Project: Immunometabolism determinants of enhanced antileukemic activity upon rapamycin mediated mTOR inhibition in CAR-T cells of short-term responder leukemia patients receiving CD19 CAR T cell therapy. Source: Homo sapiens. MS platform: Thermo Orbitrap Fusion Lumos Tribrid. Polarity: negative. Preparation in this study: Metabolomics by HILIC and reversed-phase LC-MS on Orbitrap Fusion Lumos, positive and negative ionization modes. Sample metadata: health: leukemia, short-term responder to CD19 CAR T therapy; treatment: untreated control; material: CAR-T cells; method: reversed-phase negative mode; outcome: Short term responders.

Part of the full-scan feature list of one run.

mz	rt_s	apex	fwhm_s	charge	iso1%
309.1742	984	5.3e5	18	-	-
659.0357	984	2.4e5	4	-	-
571.0408	984	2.3e5	5	-	-
481.4262	984	2.2e5	3	-	-
395.0327	984	2.2e5	11	-	-
553.0314	984	2.2e5	8	-	-
675.0445	984	2.1e5	5	-	-
528.9930	985	3.3e5	78	-	-
474.9835	985	2.3e5	3	-	-
297.0167	985	2.2e5	3	-	-
545.0435	985	2.2e5	4	-	-
201.0768	985	2.0e5	6	-	-
356.9794	986	2.0e5	2	-	-
246.9819	986	2.0e5	6	-	-
146.9219	986	1.8e5	3	-	-
238.0721	986	3.0e5	8	-	-
218.9884	987	4.1e5	103	-	-
497.4210	987	3.0e5	9	-	-
665.0050	987	2.8e5	11	-	-
541.0503	987	2.3e5	4	-	-
639.0279	988	2.4e5	3	-	-
145.0506	989	2.3e5	4	-	-
253.0102	989	2.2e5	9	-	-
277.0098	989	2.1e5	5	-	-
208.9843	990	2.7e5	42	-	-
334.9770	990	2.2e5	12	-	-
574.9958	990	2.1e5	4	-	-
130.9926	990	5.1e5	77	-	-
202.9937	990	4.6e5	113	-	-
536.9993	990	3.4e5	44	-	-
294.9829	990	3.4e5	89	-	-
632.9988	990	2.7e5	8	-	-
677.0259	990	2.5e5	7	-	-
216.9894	990	2.4e5	4	-	-
395.0330	990	2.3e5	5	-	-
525.0373	990	2.3e5	3	-	-
515.0336	990	2.3e5	4	-	-
191.0136	990	2.2e5	4	-	-
552.9926	990	2.0e5	5	-	-
192.9894	991	3.9e5	90	-	-
